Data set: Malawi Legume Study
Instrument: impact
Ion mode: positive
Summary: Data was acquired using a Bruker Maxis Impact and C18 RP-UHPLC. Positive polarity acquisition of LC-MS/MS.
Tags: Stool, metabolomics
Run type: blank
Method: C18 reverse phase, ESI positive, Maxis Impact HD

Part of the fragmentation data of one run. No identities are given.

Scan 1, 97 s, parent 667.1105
243.941 33
247.930 37
270.948 57
331.938 40
351.966 56
373.956 36
411.980 28
413.986 38
445.017 28
475.994 37
477.994 39
540.002 125
558.022 51
602.021 47
621.958 47
622.031 999
623.033 347
641.009 35

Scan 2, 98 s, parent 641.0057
218.901 50
228.912 54
252.992 49
315.135 54
335.016 50
410.931 60
449.948 54
460.076 56
518.002 97
522.730 70
530.816 58
541.995 50
582.008 116
599.146 58
602.028 223
602.432 50
622.038 66
641.009 999

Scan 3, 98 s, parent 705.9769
392.023 40
414.987 43
445.320 46
514.450 61
526.467 49
564.134 43
582.026 53
589.898 41
602.016 237
617.968 44
621.073 43
622.032 52
641.012 53
643.864 43
644.010 999
645.019 93
657.974 55
705.985 256

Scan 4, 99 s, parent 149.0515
95.048 214
105.033 999
112.982 241
130.007 455
130.086 500
145.021 178

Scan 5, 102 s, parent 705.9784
86.098 97
186.924 78
274.890 85
398.020 133
472.915 91
477.842 106
539.889 109
539.995 112
582.015 151
602.022 329
603.023 112
622.047 127
624.061 100
641.003 139
644.007 999
645.021 413
685.977 91
705.978 389

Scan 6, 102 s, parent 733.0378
116.039 152
149.007 258
337.107 152
352.943 147
370.955 184
371.967 179
377.018 394
453.000 168
472.196 168
508.020 189
572.782 179
582.011 163
590.776 168
594.611 174
602.026 147
622.029 999
644.023 368
724.586 147

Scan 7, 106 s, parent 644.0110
108.974 21
183.953 14
241.937 15
303.083 15
414.980 16
437.158 16
455.203 15
477.991 16
507.446 16
507.945 17
521.945 16
581.029 20
582.012 23
602.019 53
603.054 17
641.000 130
641.505 49
644.010 999

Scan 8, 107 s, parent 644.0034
226.200 17
265.936 18
318.993 17
353.958 18
363.018 20
435.967 16
459.780 16
517.998 37
549.007 21
582.001 26
601.942 17
602.021 78
603.018 22
622.036 32
622.924 18
641.005 165
641.506 69
644.010 999

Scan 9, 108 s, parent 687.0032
98.978 129
125.989 142
244.920 146
286.985 124
353.010 186
377.008 178
439.988 129
459.283 124
475.996 218
505.285 151
539.993 195
602.010 271
622.028 999
623.024 200
641.025 124
641.470 173
650.009 200
683.324 151

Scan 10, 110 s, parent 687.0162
186.970 151
216.966 151
331.960 146
336.948 151
365.971 155
377.014 490
386.028 184
397.032 184
400.074 160
440.912 174
487.893 155
539.992 212
577.331 193
602.028 236
622.025 999
629.650 160
641.524 320
650.005 189

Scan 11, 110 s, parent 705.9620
83.023 64
165.000 50
348.825 52
390.261 62
397.470 68
408.060 60
496.131 64
534.802 62
539.948 58
561.104 52
582.011 52
602.031 206
616.112 58
617.865 56
643.952 86
644.011 999
645.008 90
700.343 54

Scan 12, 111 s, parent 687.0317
149.016 264
167.026 300
337.100 196
371.169 190
376.738 190
376.783 319
377.018 533
378.018 196
383.692 215
423.460 190
455.986 184
501.991 184
582.036 208
602.007 460
622.045 588
623.030 245
641.006 999
641.504 245
